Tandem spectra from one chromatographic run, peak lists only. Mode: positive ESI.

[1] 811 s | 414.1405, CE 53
62.929 | 278; 64.927 | 113; 144.993 | 246; 187.883 | 129; 189.881 | 160; 234.077 | 999; 278.814 | 208; 301.830 | 151; 367.746 | 157; 390.762 | 326.

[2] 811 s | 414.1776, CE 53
62.929 | 331; 64.927 | 154; 144.993 | 251; 187.883 | 164; 189.881 | 191; 234.077 | 999; 278.814 | 252; 301.829 | 207; 367.746 | 191; 390.762 | 399.

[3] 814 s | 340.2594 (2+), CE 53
100.112 | 999; 182.154 | 323; 209.165 | 258; 210.149 | 579; 213.178 | 270; 227.175 | 341; 276.728 | 802; 277.229 | 274; 340.260 | 816; 343.306 | 440.

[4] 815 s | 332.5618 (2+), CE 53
80.050 | 132; 97.029 | 140; 106.029 | 46; 123.055 | 999; 124.059 | 67; 136.062 | 722; 232.083 | 44; 314.084 | 66; 348.070 | 43; 428.037 | 141.

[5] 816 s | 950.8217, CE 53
441.163 | 529; 482.309 | 300; 716.902 | 380; 755.324 | 999; 769.452 | 405; 846.941 | 282; 905.682 | 530; 906.682 | 283; 921.723 | 258; 934.224 | 362.

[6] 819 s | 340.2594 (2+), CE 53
100.112 | 999; 182.154 | 302; 209.165 | 275; 210.149 | 511; 213.178 | 227; 227.175 | 317; 276.728 | 693; 340.259 | 612; 343.307 | 413; 452.360 | 256.

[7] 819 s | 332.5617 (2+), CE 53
80.050 | 114; 97.029 | 147; 106.029 | 48; 119.035 | 39; 123.055 | 999; 124.059 | 73; 136.062 | 721; 232.083 | 47; 348.070 | 42; 428.037 | 135.

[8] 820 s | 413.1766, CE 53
62.929 | 984; 187.883 | 516; 189.881 | 340; 234.077 | 295; 276.815 | 313; 278.814 | 449; 299.831 | 296; 301.830 | 415; 367.746 | 451; 390.762 | 999.

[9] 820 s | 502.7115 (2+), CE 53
104.107 | 362; 187.883 | 999; 189.881 | 563; 210.899 | 481; 212.898 | 449; 367.746 | 327; 390.763 | 371; 456.678 | 370; 479.697 | 827; 502.712 | 748.

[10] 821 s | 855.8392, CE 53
441.162 | 295; 659.858 | 999; 716.399 | 709; 716.892 | 470; 717.395 | 347; 755.323 | 403; 756.326 | 288; 790.437 | 515; 847.448 | 360; 847.952 | 349.

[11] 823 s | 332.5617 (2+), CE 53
80.050 | 132; 96.045 | 43; 97.029 | 144; 106.029 | 51; 119.035 | 47; 123.055 | 999; 124.059 | 64; 136.062 | 723; 232.083 | 46; 428.036 | 148.

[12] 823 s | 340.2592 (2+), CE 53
100.112 | 999; 182.154 | 308; 210.149 | 567; 213.178 | 234; 227.175 | 346; 276.728 | 809; 277.229 | 326; 340.259 | 637; 343.306 | 479; 452.359 | 232.

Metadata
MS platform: Thermo Q Exactive Orbitrap
Sample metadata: run type: pooled QC; method: MS/MS positive mode; chromatography: HILIC; SeQuant ZIC-pHILIC (150 x 4.2 mm, 5 um); material: Cultured cells
Project: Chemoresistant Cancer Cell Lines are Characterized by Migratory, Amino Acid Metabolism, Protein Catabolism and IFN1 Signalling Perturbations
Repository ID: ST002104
